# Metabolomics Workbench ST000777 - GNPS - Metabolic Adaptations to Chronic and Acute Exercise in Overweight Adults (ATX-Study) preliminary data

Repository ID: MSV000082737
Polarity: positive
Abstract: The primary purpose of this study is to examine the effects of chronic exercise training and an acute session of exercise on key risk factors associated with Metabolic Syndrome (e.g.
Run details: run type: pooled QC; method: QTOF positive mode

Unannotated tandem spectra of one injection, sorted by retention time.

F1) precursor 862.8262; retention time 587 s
{"mz": [88.1140, 551.4969, 563.4653, 575.5015, 577.5172, 603.5330, 845.7276, 860.0278],
 "RelativeIntensity": [999, 24, 32, 182, 62, 535, 39, 28]}

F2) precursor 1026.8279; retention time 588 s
{"mz": [88.1141, 138.0729, 289.2929, 403.3580, 429.3691, 430.3773, 445.3683, 446.3751, 798.6634, 1026.8329],
 "RelativeIntensity": [34, 43, 50, 28, 558, 98, 258, 59, 24, 999]}

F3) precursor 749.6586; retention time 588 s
{"mz": [467.4064, 491.4169, 493.4272, 495.4358, 521.4386, 521.4633, 523.4736, 549.4880, 577.5124, 749.6625],
 "RelativeIntensity": [427, 61, 621, 120, 141, 141, 63, 382, 562, 999]}

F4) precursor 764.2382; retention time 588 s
{"mz": [184.0749, 465.3888, 467.4085, 491.4080, 493.4229, 575.5045, 579.5352, 616.1695, 617.1791, 747.7508],
 "RelativeIntensity": [164, 200, 341, 453, 289, 356, 999, 138, 138, 152]}

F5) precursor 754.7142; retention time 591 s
{"mz": [211.2067, 453.3912, 467.4093, 481.4233, 495.4396, 509.4557, 523.4688, 537.4858, 551.5015, 565.5153],
 "RelativeIntensity": [21, 53, 273, 999, 794, 892, 220, 852, 59, 230]}

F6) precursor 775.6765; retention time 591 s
{"mz": [445.2101, 493.4222, 495.4444, 519.4413, 521.4583, 547.4678, 575.5046, 577.5203, 757.6747, 775.6772],
 "RelativeIntensity": [51, 107, 406, 224, 88, 97, 265, 123, 37, 999]}

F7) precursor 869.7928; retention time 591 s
{"mz": [547.4717, 548.4752, 571.4713, 572.4750, 574.4901, 576.5054, 596.4739, 598.4868, 624.5065, 852.7136],
 "RelativeIntensity": [592, 999, 161, 309, 274, 199, 231, 195, 234, 595]}

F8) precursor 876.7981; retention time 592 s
{"mz": [88.1132, 102.1291, 577.5157, 579.5355, 596.4720, 603.5322, 621.4804, 622.4852, 873.9254, 876.7939],
 "RelativeIntensity": [23, 376, 95, 10, 16, 76, 15, 14, 11, 999]}

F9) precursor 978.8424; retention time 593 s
{"mz": [100.1144, 102.1285, 577.5260, 599.5154, 820.7268, 853.7047, 925.7696, 942.7263, 978.8415],
 "RelativeIntensity": [15, 215, 8, 12, 17, 5, 11, 7, 999]}

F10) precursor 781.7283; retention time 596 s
{"mz": [481.4235, 482.4285, 507.4395, 508.4415, 510.4581, 521.4562, 522.4600, 536.4754, 564.5066, 578.5198],
 "RelativeIntensity": [446, 808, 487, 999, 491, 454, 902, 686, 900, 342]}

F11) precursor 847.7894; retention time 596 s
{"mz": [547.4673, 548.4725, 549.4789, 550.4855, 551.4927, 574.4869, 575.4960, 576.5016, 602.5161, 830.7209],
 "RelativeIntensity": [553, 940, 925, 999, 345, 549, 545, 727, 683, 745]}

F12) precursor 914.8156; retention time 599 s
{"mz": [88.1129, 577.5160, 599.5004, 601.5162, 603.5298, 605.5409, 615.4904, 617.5089, 879.7246, 897.7508],
 "RelativeIntensity": [425, 37, 57, 59, 999, 54, 98, 38, 34, 287]}

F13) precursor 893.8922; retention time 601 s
{"mz": [88.1137, 116.1439, 117.1476, 577.5118, 578.5170, 601.5073, 602.5316, 619.5186, 620.5340, 876.7704],
 "RelativeIntensity": [484, 794, 159, 221, 413, 126, 156, 321, 316, 999]}

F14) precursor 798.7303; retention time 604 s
{"mz": [495.4375, 496.4434, 497.4437, 498.4557, 523.4622, 524.4673, 525.4732, 552.4981, 553.4988, 798.7309],
 "RelativeIntensity": [90, 112, 100, 86, 196, 223, 115, 154, 120, 999]}

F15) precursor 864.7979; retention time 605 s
{"mz": [88.1142, 548.4644, 551.5054, 561.5000, 562.4941, 577.5188, 599.5131, 605.5288, 862.0281, 864.7949],
 "RelativeIntensity": [269, 8, 17, 9, 9, 20, 9, 8, 11, 999]}

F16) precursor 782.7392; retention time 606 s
{"mz": [481.4232, 495.4415, 509.4558, 523.4715, 537.4865, 551.5027, 565.5169],
 "RelativeIntensity": [86, 180, 999, 700, 791, 68, 199]}

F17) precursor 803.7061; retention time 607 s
{"mz": [521.4556, 523.4736, 546.4565, 547.4687, 547.4888, 549.4943, 575.5003, 603.5406, 785.6868, 803.6979],
 "RelativeIntensity": [369, 236, 106, 250, 111, 126, 171, 126, 144, 999]}

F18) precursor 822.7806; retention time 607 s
{"mz": [522.4593, 523.4670, 524.4740, 525.4774, 547.4704, 548.4741, 549.4792, 551.4940, 576.5047, 577.5092],
 "RelativeIntensity": [328, 638, 650, 610, 210, 729, 999, 240, 502, 799]}

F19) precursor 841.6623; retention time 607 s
{"mz": [263.2499, 825.6915, 841.6602],
 "RelativeIntensity": [30, 53, 999]}

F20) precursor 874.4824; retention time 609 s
{"mz": [574.4896, 575.4979, 576.5043, 577.5077, 599.5022, 600.5051, 601.5103, 602.5205, 603.5240, 857.7457],
 "RelativeIntensity": [406, 650, 999, 632, 186, 527, 484, 363, 275, 432]}

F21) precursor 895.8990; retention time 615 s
{"mz": [88.1136, 89.1170, 116.1425, 550.4867, 578.5216, 579.5250, 580.5452, 598.4794, 892.8588],
 "RelativeIntensity": [999, 255, 105, 93, 47, 66, 63, 62, 49]}

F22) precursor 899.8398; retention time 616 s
{"mz": [578.5209, 598.4895, 599.5012, 600.5042, 601.5169, 602.5195, 603.5337, 604.5359, 626.5205, 882.7588],
 "RelativeIntensity": [146, 147, 616, 984, 640, 999, 257, 498, 211, 916]}

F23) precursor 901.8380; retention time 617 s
{"mz": [339.2880, 600.5031, 601.5165, 602.5198, 603.5317, 604.5352, 866.7590, 884.7737],
 "RelativeIntensity": [22, 39, 612, 999, 325, 577, 35, 246]}

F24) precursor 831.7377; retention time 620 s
{"mz": [239.2399, 313.2741, 549.4841, 551.4977, 575.4999, 577.4802, 577.5171, 603.5326, 813.7346, 831.7396],
 "RelativeIntensity": [20, 23, 425, 342, 526, 22, 176, 71, 48, 999]}

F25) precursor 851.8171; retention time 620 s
{"mz": [550.4877, 551.4935, 552.4987, 553.5086, 554.5118, 576.5047, 577.5087, 578.5133, 579.5240, 580.5258],
 "RelativeIntensity": [353, 574, 589, 339, 217, 524, 999, 976, 291, 234]}

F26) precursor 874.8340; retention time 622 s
{"mz": [263.2370, 265.2527, 313.2739, 573.4858, 575.4995, 577.5142, 601.5146, 603.5286, 839.7460, 857.7540],
 "RelativeIntensity": [101, 55, 55, 59, 947, 898, 999, 360, 67, 445]}

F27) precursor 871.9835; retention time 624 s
{"mz": [573.4793, 574.4874, 576.5025, 589.4938, 589.5146, 598.4993, 599.5012, 600.5083, 854.7178, 854.7563],
 "RelativeIntensity": [376, 999, 514, 291, 191, 481, 257, 385, 281, 434]}

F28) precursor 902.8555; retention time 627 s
{"mz": [600.5046, 601.5129, 602.5193, 603.5281, 604.5366, 605.5389, 607.5544, 629.5424, 867.7673, 885.7791],
 "RelativeIntensity": [117, 314, 419, 999, 313, 384, 45, 72, 42, 304]}

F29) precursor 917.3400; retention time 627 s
{"mz": [602.5229, 603.5239, 612.8828, 613.8899, 616.5344, 617.5387, 618.5517, 619.5513, 899.7927, 917.3406],
 "RelativeIntensity": [280, 324, 639, 400, 319, 367, 329, 290, 174, 999]}

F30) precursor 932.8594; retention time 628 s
{"mz": [74.0989, 88.1141, 100.1133, 102.1291, 587.5377, 649.5131, 650.5173, 915.7726, 932.8510],
 "RelativeIntensity": [12, 224, 18, 10, 22, 25, 15, 17, 999]}

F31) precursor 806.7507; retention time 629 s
{"mz": [507.4709, 509.4889, 535.5071, 547.4703, 549.4835, 561.5206, 563.5291, 589.5593, 789.7346, 806.7536],
 "RelativeIntensity": [179, 867, 657, 327, 172, 926, 290, 151, 189, 999]}

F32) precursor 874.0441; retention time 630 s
{"mz": [573.4774, 574.4872, 575.5018, 576.5019, 578.5207, 599.5142, 600.5067, 601.5176, 602.5236, 856.7446],
 "RelativeIntensity": [209, 410, 616, 999, 241, 252, 723, 215, 363, 356]}

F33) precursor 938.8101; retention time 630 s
{"mz": [102.1280, 591.5219, 617.5433, 625.5108, 639.5244, 855.7433, 856.7142, 856.7385, 856.7592, 938.8115],
 "RelativeIntensity": [71, 224, 164, 21, 31, 32, 36, 150, 109, 999]}

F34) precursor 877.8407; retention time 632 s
{"mz": [265.2527, 575.5018, 576.5056, 577.5156, 578.5190, 603.5312, 604.5352, 605.5518, 606.5477, 860.7754],
 "RelativeIntensity": [57, 57, 112, 945, 999, 651, 856, 208, 66, 152]}

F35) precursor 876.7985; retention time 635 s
{"mz": [265.2524, 339.2891, 575.4996, 577.5143, 579.5286, 603.5297, 605.5430, 859.7706, 873.9973, 876.7943],
 "RelativeIntensity": [56, 24, 367, 999, 277, 829, 111, 110, 29, 598]}

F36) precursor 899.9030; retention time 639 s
{"mz": [577.5194, 578.5167, 599.4985, 600.5030, 601.5189, 602.5151, 603.5300, 626.5157, 864.7562, 882.7573],
 "RelativeIntensity": [55, 97, 311, 645, 478, 999, 103, 69, 89, 507]}

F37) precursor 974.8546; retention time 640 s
{"mz": [88.1136, 89.1171, 102.1290],
 "RelativeIntensity": [954, 39, 999]}

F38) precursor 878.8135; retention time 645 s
{"mz": [265.2524, 549.4862, 551.5016, 577.5143, 579.5295, 605.5454, 607.5550, 861.7866, 876.0076, 878.8103],
 "RelativeIntensity": [48, 47, 70, 950, 945, 999, 58, 63, 40, 599]}

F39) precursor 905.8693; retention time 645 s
{"mz": [577.5175, 578.5207, 603.5312, 604.5350, 605.5463, 606.5495, 607.5691, 631.5630, 632.5668, 888.8058],
 "RelativeIntensity": [183, 280, 531, 704, 744, 999, 171, 146, 305, 133]}

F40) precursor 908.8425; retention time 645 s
{"mz": [579.5209, 580.5272, 604.5358, 605.5412, 606.5459, 607.5518, 608.5585, 609.5613, 634.5747, 908.8418],
 "RelativeIntensity": [25, 27, 44, 132, 233, 281, 271, 150, 24, 999]}

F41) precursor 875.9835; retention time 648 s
{"mz": [575.5014, 576.5048, 577.5193, 578.5222, 590.5521, 601.5167, 602.5211, 603.5356, 604.5368, 858.7608],
 "RelativeIntensity": [516, 999, 366, 730, 39, 356, 899, 81, 169, 189]}

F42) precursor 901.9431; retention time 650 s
{"mz": [599.4990, 600.5045, 601.5161, 602.5195, 603.5307, 604.5348, 628.5315, 866.7703, 884.7765],
 "RelativeIntensity": [24, 50, 495, 999, 278, 552, 25, 22, 215]}

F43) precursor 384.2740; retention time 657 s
{"mz": [57.0741, 73.0324, 121.0641, 165.0941, 227.1277, 255.1131, 255.1252, 297.2244, 339.2119, 384.2780],
 "RelativeIntensity": [39, 76, 71, 33, 117, 67, 313, 60, 48, 999]}

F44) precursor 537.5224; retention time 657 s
{"mz": [57.0363, 57.0729, 85.1011, 88.1154, 99.1210, 109.1004, 537.5219],
 "RelativeIntensity": [9, 23, 28, 29, 9, 7, 999]}

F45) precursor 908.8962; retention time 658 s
{"mz": [577.5170, 578.5201, 579.5237, 605.5472, 606.5504, 607.5541, 608.5659, 609.5689, 634.5822, 635.5854],
 "RelativeIntensity": [49, 157, 154, 333, 910, 999, 514, 536, 144, 223]}

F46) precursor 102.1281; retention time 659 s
{"mz": [57.0755, 58.0683, 60.0477, 60.0843, 72.0831, 74.0987, 102.1293],
 "RelativeIntensity": [10, 79, 252, 401, 12, 50, 999]}

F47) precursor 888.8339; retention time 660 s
{"mz": [587.5302, 589.5515, 591.5674, 601.5146, 603.5320, 605.5493, 615.5693, 617.5865, 871.8071, 888.8303],
 "RelativeIntensity": [28, 976, 895, 254, 231, 26, 47, 66, 219, 999]}

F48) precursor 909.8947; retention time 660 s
{"mz": [579.5253, 580.5308, 605.5457, 606.5510, 607.5558, 608.5609, 609.5699, 610.5733, 635.5862, 636.5903],
 "RelativeIntensity": [198, 165, 117, 518, 994, 999, 510, 397, 188, 183]}

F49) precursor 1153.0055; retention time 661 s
{"mz": [575.4987, 577.5172, 597.4833, 599.5003, 601.5151, 853.7193, 855.7382, 879.7383, 881.7574, 1152.9995],
 "RelativeIntensity": [70, 56, 69, 113, 73, 304, 197, 238, 78, 999]}

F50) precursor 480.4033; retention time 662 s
{"mz": [88.1140, 89.1172, 90.1192, 480.4008],
 "RelativeIntensity": [999, 367, 49, 828]}

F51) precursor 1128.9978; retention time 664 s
{"mz": [549.4876, 573.4884, 575.5020, 577.5141, 601.5168, 603.5340, 829.7260, 855.7339, 857.7545, 1129.0071],
 "RelativeIntensity": [100, 80, 224, 151, 216, 59, 111, 186, 87, 999]}

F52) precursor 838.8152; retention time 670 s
{"mz": [537.5263, 551.5042, 565.5513, 579.5346, 593.5847, 752.7263, 821.7851, 821.8165, 825.8052, 838.8067],
 "RelativeIntensity": [79, 150, 999, 56, 164, 47, 74, 29, 83, 486]}

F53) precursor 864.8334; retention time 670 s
{"mz": [563.5358, 565.5527, 577.5164, 591.5674, 593.5827, 605.5485, 619.5980, 847.8049, 864.8308],
 "RelativeIntensity": [108, 999, 250, 973, 101, 26, 69, 150, 582]}

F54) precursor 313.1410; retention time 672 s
{"mz": [65.0436, 91.0579, 105.0288, 121.0311, 149.0261, 205.0929],
 "RelativeIntensity": [27, 442, 104, 37, 999, 339]}

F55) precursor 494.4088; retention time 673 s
{"mz": [88.1096, 88.1136, 102.1286, 103.1328, 104.1387, 494.4128],
 "RelativeIntensity": [34, 77, 589, 504, 65, 999]}

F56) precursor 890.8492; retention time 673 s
{"mz": [589.5508, 591.5668, 593.5812, 603.5348, 605.5479, 617.5840, 619.5977, 645.6127, 873.8253, 890.8373],
 "RelativeIntensity": [114, 999, 312, 226, 63, 148, 99, 55, 62, 965]}

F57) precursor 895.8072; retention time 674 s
{"mz": [576.4988, 598.4894, 613.5461, 756.7502, 822.7994, 878.7180, 878.7656, 895.7985],
 "RelativeIntensity": [9, 24, 9, 7, 32, 14, 8, 999]}

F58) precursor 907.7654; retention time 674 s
{"mz": [578.5224, 603.5396, 605.5547, 606.5509, 607.5565, 608.5673, 625.5119, 633.5688, 634.5842, 907.7688],
 "RelativeIntensity": [13, 11, 48, 106, 39, 62, 12, 13, 13, 999]}

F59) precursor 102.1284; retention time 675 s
{"mz": [57.0733, 58.0680, 60.0479, 60.0844, 72.0834, 74.0986, 102.1293],
 "RelativeIntensity": [10, 91, 280, 376, 13, 61, 999]}

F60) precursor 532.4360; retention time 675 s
{"mz": [102.1293, 115.0213, 121.0645, 143.0160, 147.0791, 277.2120, 329.2126, 403.2200, 515.3564, 515.4083],
 "RelativeIntensity": [51, 90, 39, 333, 35, 123, 455, 245, 387, 999]}
